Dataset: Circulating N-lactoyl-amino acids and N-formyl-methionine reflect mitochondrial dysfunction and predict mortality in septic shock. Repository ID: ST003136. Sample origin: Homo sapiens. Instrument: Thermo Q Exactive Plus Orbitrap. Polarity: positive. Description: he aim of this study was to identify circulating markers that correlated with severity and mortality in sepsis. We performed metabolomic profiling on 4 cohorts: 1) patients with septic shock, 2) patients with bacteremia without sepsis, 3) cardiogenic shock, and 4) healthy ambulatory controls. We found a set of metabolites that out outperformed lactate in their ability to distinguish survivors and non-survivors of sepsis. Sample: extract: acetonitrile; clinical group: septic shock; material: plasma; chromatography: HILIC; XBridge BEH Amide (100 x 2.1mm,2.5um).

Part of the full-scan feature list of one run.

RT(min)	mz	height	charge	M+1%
2.94	548.192	1.8e5	1	31
2.94	398.078	1.6e5	-	-
2.94	512.335	1.5e5	1	25
2.94	414.300	1.5e5	1	37
2.94	334.125	1.4e5	-	-
2.94	498.135	1.4e5	-	-
2.94	307.044	1.3e5	-	-
2.94	535.197	1.0e5	-	-
2.94	105.070	1.0e5	-	-
2.94	132.044	8.9e4	-	-
2.94	505.220	8.4e4	-	-
2.94	503.091	8.1e4	-	-
2.96	150.091	6.6e5	1	10
2.96	206.102	2.8e5	1	18
2.96	584.258	2.2e5	1	24
2.96	100.039	2.0e5	-	-
2.96	118.065	1.8e5	-	-
2.96	415.153	1.5e5	-	-
2.96	227.114	1.3e5	-	-
2.96	164.038	9.8e4	-	-
2.98	181.053	8.3e5	1	7
2.98	218.081	2.1e5	-	-
2.98	261.090	1.5e5	-	-
2.98	155.058	1.0e5	-	-
2.98	170.060	8.4e4	-	-
2.98	538.122	8.0e4	-	-
2.98	188.092	7.6e4	-	-
3.00	222.113	1.3e6	1	13
3.00	484.290	1.2e6	-	-
3.00	185.092	6.2e5	1	9
3.00	105.034	5.9e5	1	8
3.00	186.051	3.9e5	-	-
3.00	194.067	2.8e5	-	-
3.00	136.014	2.1e5	-	-
3.00	259.165	1.9e5	-	-
3.00	137.071	1.8e5	-	-
3.00	272.169	1.8e5	-	-
3.00	166.072	1.7e5	-	-
3.00	171.088	1.7e5	-	-
3.00	187.108	1.5e5	-	-
3.00	491.093	1.4e5	-	-
3.00	152.059	1.3e5	-	-
3.00	337.143	1.2e5	-	-
3.00	206.085	1.2e5	-	-
3.00	252.123	1.1e5	-	-
3.00	252.030	1.1e5	-	-
3.00	313.085	1.0e5	-	-
3.00	138.066	8.8e4	-	-
3.00	477.187	8.4e4	-	-
3.02	162.058	8.5e5	-	-
3.02	180.066	6.8e5	-	-
3.02	583.255	6.6e5	-	-
3.02	245.096	6.5e5	1	8
3.02	341.157	5.9e5	-	-
3.02	489.246	5.5e5	1	28
3.02	208.097	5.4e5	1	10
3.02	292.073	3.2e5	-	-
3.02	156.077	3.0e5	-	-
3.02	292.023	2.9e5	-	-
3.02	426.210	2.2e5	1	22
3.02	344.156	2.1e5	-	-
3.02	167.056	2.0e5	-	-
3.02	120.045	1.9e5	-	-
3.02	229.118	1.9e5	-	-
3.02	197.084	1.7e5	-	-
3.02	174.076	1.6e5	-	-
3.02	175.023	1.5e5	-	-
3.02	169.036	1.4e5	-	-
3.02	246.152	1.3e5	-	-
3.02	307.997	1.0e5	-	-
3.02	145.097	1.0e5	-	-
3.02	315.155	1.0e5	-	-
3.02	398.238	9.2e4	-	-
3.02	736.297	9.0e4	-	-
3.02	486.296	8.3e4	-	-
3.02	513.076	8.3e4	-	-
3.02	422.074	8.2e4	-	-
3.04	84.044	3.1e5	-	-
3.08	149.092	1.8e6	1	6
3.08	246.109	7.8e5	1	8
3.08	110.035	2.3e5	-	-
3.08	218.048	2.3e5	-	-
3.08	219.080	2.3e5	-	-
3.08	267.078	2.2e5	-	-
3.08	216.975	2.2e5	-	-
3.08	183.088	1.9e5	-	-
3.08	127.062	1.8e5	-	-
3.08	315.203	1.3e5	-	-
3.08	243.109	1.2e5	-	-
3.08	130.050	1.2e5	-	-
3.08	175.054	1.1e5	-	-
3.08	533.272	1.0e5	-	-
3.08	176.043	1.0e5	-	-
3.08	197.005	1.0e5	-	-
3.08	173.043	9.4e4	-	-
3.08	140.959	9.0e4	-	-
3.08	280.115	8.6e4	-	-
3.08	136.062	8.2e4	-	-
3.08	181.061	8.1e4	-	-
3.08	342.161	7.7e4	-	-
3.10	171.074	1.2e6	1	4
3.10	324.059	1.0e6	1	12
3.10	261.094	8.3e5	-	-
3.10	321.060	7.4e5	1	10
3.10	122.081	6.4e5	-	-
3.10	199.001	3.5e5	-	-
3.10	244.094	2.8e5	-	-
3.10	224.029	2.3e5	-	-
3.10	269.126	2.1e5	-	-
3.10	265.091	1.9e5	-	-
3.10	269.075	1.9e5	-	-
3.10	359.124	1.8e5	-	-
3.10	75.055	1.7e5	-	-
3.10	231.084	1.7e5	-	-
3.10	267.131	1.7e5	-	-
3.10	85.028	1.6e5	-	-
3.10	96.922	1.6e5	-	-
3.10	124.037	1.3e5	-	-
3.10	156.063	1.2e5	-	-
3.10	283.081	1.1e5	-	-
3.10	403.194	1.1e5	-	-
3.10	232.981	1.1e5	-	-
3.10	528.317	1.1e5	-	-
3.10	214.069	9.6e4	-	-
3.10	386.124	9.5e4	-	-
3.10	577.349	8.5e4	-	-
3.10	281.147	8.0e4	-	-
3.10	299.237	7.9e4	-	-
3.10	230.079	7.9e4	-	-
3.10	291.133	7.9e4	-	-
3.10	663.261	7.8e4	-	-
3.10	272.093	7.7e4	-	-
3.12	200.054	5.0e5	-	-
3.12	441.124	4.6e5	-	-
3.12	273.084	3.6e5	-	-
3.12	177.000	2.9e5	-	-
3.12	160.025	2.7e5	-	-
3.12	286.185	2.5e5	-	-
3.12	286.188	2.0e5	-	-
3.12	305.197	1.9e5	-	-
3.12	182.104	1.8e5	-	-
3.12	200.997	1.5e5	-	-
3.12	226.069	1.5e5	-	-
3.12	244.170	1.3e5	-	-
3.12	104.992	1.3e5	-	-
3.12	126.066	9.9e4	-	-
3.12	174.103	7.8e4	-	-
3.12	134.081	7.6e4	-	-
3.14	188.071	7.0e5	1	14
3.14	138.043	3.7e5	-	-
3.14	80.948	3.0e5	-	-
3.14	144.077	2.0e5	-	-
3.14	308.183	1.8e5	-	-
3.14	215.103	1.6e5	-	-
3.14	82.945	9.7e4	-	-
3.16	272.086	8.8e5	-	-
3.16	85.028	1.8e5	-	-
3.18	332.243	7.5e5	1	24
3.18	396.162	5.8e5	-	-
3.18	274.201	4.6e5	-	-
3.18	124.087	3.8e5	-	-
3.20	114.046	6.0e5	-	-
3.20	158.118	4.9e5	-	-
3.20	360.203	3.7e5	-	-
3.20	86.070	3.6e5	-	-
3.22	362.165	4.0e5	-	-
3.22	323.039	3.7e5	-	-
3.24	309.062	5.8e5	-	-
3.24	371.166	3.6e5	-	-
3.25	100.076	1.2e6	-	-
3.25	302.196	2.6e5	-	-
3.27	307.065	1.7e6	-	-
3.27	172.119	1.4e6	-	-
3.27	420.124	9.7e5	-	-
3.27	194.007	4.8e5	-	-
3.27	226.082	3.7e5	-	-
3.27	265.081	3.2e5	-	-
3.29	114.733	1.5e6	-	-
3.29	113.404	1.5e6	-	-
3.29	86.071	8.2e5	-	-
3.29	99.043	7.2e5	-	-
3.29	339.141	6.5e5	-	-
3.29	155.093	3.6e5	-	-
3.29	225.271	3.0e5	-	-
3.29	229.002	3.0e5	-	-
3.31	113.406	1.1e6	-	-
3.31	227.241	7.2e5	-	-
3.31	227.164	5.6e5	-	-
3.33	330.227	9.3e5	1	26
3.33	227.088	5.2e5	-	-
3.33	485.293	4.5e5	-	-
3.33	279.131	3.1e5	-	-
3.33	71.048	2.1e5	-	-
3.35	115.073	1.1e6	-	-
3.35	425.189	8.5e5	-	-
3.35	284.185	6.7e5	-	-
3.35	285.083	5.8e5	-	-
3.35	767.324	2.7e5	-	-
3.37	370.208	7.5e5	1	18
3.37	153.041	4.4e5	-	-
3.37	102.066	3.4e5	-	-
3.39	356.193	7.7e5	-	-
3.39	79.228	1.4e5	-	-
3.41	96.044	1.7e6	-	-
3.41	114.027	8.3e5	-	-
3.41	269.074	8.1e5	-	-
3.41	180.088	7.1e5	-	-
3.41	296.214	4.2e5	-	-
3.41	313.143	2.3e5	-	-
3.41	79.006	1.2e5	-	-
3.43	272.186	8.6e5	-	-
3.43	142.086	4.2e5	-	-
3.43	278.069	3.7e5	-	-
3.43	114.085	3.6e5	-	-
3.43	368.254	3.1e5	-	-
3.43	220.137	2.8e5	-	-
3.43	121.040	2.1e5	-	-
3.43	873.076	1.1e5	-	-
3.43	73.028	7.6e4	-	-
3.45	133.050	1.1e6	-	-
3.45	157.061	1.0e6	-	-
3.45	211.071	8.3e5	1	11
3.45	97.028	7.3e5	-	-
3.45	156.077	6.7e5	-	-
3.45	181.061	5.5e5	-	-
3.45	169.061	1.7e5	-	-
3.45	367.223	1.6e5	-	-
3.45	328.212	1.5e5	-	-
3.45	256.300	1.3e5	-	-
3.45	139.062	1.2e5	-	-
3.45	210.134	1.2e5	-	-
3.45	248.090	1.2e5	-	-
3.45	351.066	1.2e5	-	-
3.47	219.080	2.4e5	-	-
3.47	175.054	2.1e5	-	-
3.47	160.133	1.8e5	-	-
3.47	609.056	1.2e5	-	-
3.47	200.128	1.0e5	-	-
3.47	318.227	9.7e4	-	-
3.47	83.085	8.5e4	-	-
3.47	170.056	7.6e4	-	-
3.49	159.051	6.7e5	-	-
3.49	122.024	6.2e5	-	-
3.49	224.128	5.6e5	1	12
3.49	201.087	3.7e5	-	-
3.49	111.056	3.2e5	-	-
3.49	223.071	2.0e5	-	-
3.49	316.114	2.0e5	-	-
3.49	250.038	1.6e5	-	-
3.49	79.006	1.5e5	-	-
3.49	331.150	1.4e5	-	-
3.49	193.061	1.1e5	-	-
3.49	361.274	8.9e4	-	-
3.49	269.150	8.6e4	-	-
3.51	206.102	1.5e6	1	8
3.51	154.072	1.0e6	1	8
3.51	259.093	8.4e5	-	-
3.51	232.027	3.8e5	-	-
3.51	188.092	3.1e5	1	11
3.51	142.061	2.5e5	-	-
3.51	165.076	1.8e5	-	-
3.51	79.228	1.8e5	-	-
3.51	140.034	1.6e5	-	-
3.51	98.071	9.7e4	-	-
3.51	183.069	8.5e4	-	-
3.51	82.945	8.1e4	-	-
3.53	168.088	2.9e5	-	-
3.53	294.112	1.6e5	-	-
3.53	120.011	1.1e5	-	-
3.55	603.293	4.6e5	1	31
3.55	621.304	2.8e5	1	35
3.55	767.325	2.3e5	1	43
3.55	171.088	2.3e5	-	-
3.55	638.330	1.1e5	-	-
3.55	187.108	9.2e4	-	-
3.57	154.072	1.6e6	1	5
3.57	133.032	1.5e6	1	4
3.57	126.066	5.4e5	-	-
3.57	99.044	4.0e5	-	-
3.57	258.170	3.7e5	-	-
3.57	142.123	3.6e5	-	-
3.57	182.053	3.2e5	-	-
3.57	103.021	2.6e5	-	-
3.57	102.128	2.0e5	-	-
3.57	79.450	1.6e5	-	-
3.57	581.309	1.3e5	-	-
3.57	583.255	1.2e5	-	-
3.57	599.319	9.3e4	-	-
3.57	132.102	8.9e4	-	-
3.57	87.026	8.6e4	-	-
3.59	167.091	7.6e5	-	-
3.59	244.093	4.9e5	1	17
3.59	298.115	4.3e5	1	13
3.59	207.049	4.2e5	-	-
3.59	285.027	4.0e5	-	-
3.59	295.122	3.3e5	-	-
3.59	579.293	3.1e5	1	40
3.59	597.303	2.7e5	-	-
3.59	115.021	2.1e5	-	-
3.59	148.043	1.8e5	-	-
3.59	95.024	1.5e5	-	-
3.59	164.092	1.3e5	-	-
3.59	117.055	1.3e5	-	-
3.59	284.030	1.0e5	-	-
3.59	206.053	9.2e4	-	-
3.59	267.016	8.6e4	-	-
3.59	117.037	8.5e4	-	-
3.59	419.552	7.9e4	-	-
3.61	188.128	1.6e6	-	-
3.61	182.067	1.0e6	-	-
3.61	197.129	5.1e5	-	-
3.61	211.118	4.8e5	1	9
3.61	301.139	4.7e5	1	15
3.61	169.134	3.2e5	-	-
3.61	551.062	2.5e5	-	-
3.61	486.306	2.3e5	-	-
3.61	229.191	1.6e5	-	-
3.61	192.069	1.5e5	-	-
3.61	465.248	1.3e5	-	-
3.61	184.118	1.1e5	-	-
3.61	101.060	1.1e5	-	-
3.61	235.169	8.0e4	-	-
3.63	245.150	1.1e6	1	10
3.63	147.065	9.3e5	-	-
3.63	259.104	4.7e5	-	-
3.63	257.226	4.1e5	1	18
3.63	91.054	3.2e5	-	-
3.63	83.049	2.7e5	-	-
3.63	100.039	1.3e5	-	-
3.63	215.103	1.1e5	-	-
3.63	105.090	9.6e4	-	-
3.63	334.092	8.4e4	-	-
3.65	463.171	1.4e6	1	23
3.65	129.055	5.0e5	-	-
3.65	225.123	3.8e5	-	-
3.65	219.076	3.6e5	-	-
3.65	100.046	1.8e5	-	-
3.65	478.198	1.8e5	-	-
3.65	369.129	1.5e5	-	-
3.65	874.075	1.4e5	1	78
3.65	447.051	1.3e5	-	-
3.65	182.096	1.2e5	-	-
3.65	127.062	1.1e5	-	-
3.65	452.045	1.1e5	-	-
3.65	303.101	1.0e5	-	-
3.65	280.096	8.7e4	-	-
3.67	226.107	8.8e5	1	13
3.67	497.059	5.8e5	-	-
3.67	169.105	4.0e5	-	-
3.67	148.043	3.4e5	-	-
3.67	207.091	2.2e5	-	-
3.67	607.059	2.0e5	-	-
3.67	337.051	8.2e4	-	-
3.69	129.066	1.6e6	-	-
3.69	446.054	1.5e6	-	-
3.69	147.077	1.4e6	-	-
3.69	444.057	1.4e6	-	-
3.69	248.092	1.4e6	-	-
3.69	101.048	1.2e6	-	-
3.69	364.161	1.2e6	1	18
3.69	391.053	9.9e5	-	-
3.69	448.051	9.7e5	-	-
3.69	179.041	9.5e5	-	-
3.69	177.044	9.5e5	-	-
3.69	247.108	9.1e5	-	-
3.69	499.056	8.0e5	-	-
3.69	285.047	7.6e5	-	-
3.69	158.154	6.3e5	-	-
3.69	136.076	6.0e5	-	-
3.69	707.076	5.5e5	-	-
3.69	395.047	5.2e5	-	-
3.69	332.243	5.1e5	-	-
3.69	501.053	5.1e5	-	-
3.69	266.116	4.6e5	-	-
3.69	199.094	4.6e5	-	-
3.69	199.144	4.5e5	1	12
3.69	450.048	3.9e5	-	-
3.69	554.057	3.7e5	1	43
3.69	721.055	3.4e5	-	-
3.69	553.059	3.4e5	-	-
3.69	342.177	3.0e5	-	-
3.69	280.155	3.0e5	-	-
3.69	83.060	2.9e5	-	-
3.69	503.050	2.7e5	-	-
3.69	344.041	2.7e5	-	-
3.69	171.076	2.7e5	-	-
3.69	79.228	2.4e5	-	-
3.69	232.044	2.0e5	-	-
3.69	289.041	1.9e5	-	-
3.69	412.306	1.7e5	-	-
3.69	660.063	1.6e5	-	-
3.69	230.047	1.6e5	-	-
3.69	244.131	1.5e5	-	-
3.69	555.145	1.4e5	-	-
3.69	658.066	1.4e5	-	-
3.69	120.081	1.2e5	-	-
3.69	209.092	1.1e5	-	-
3.69	78.784	9.5e4	-	-
3.69	93.065	8.4e4	-	-
3.69	72.056	8.4e4	-	-
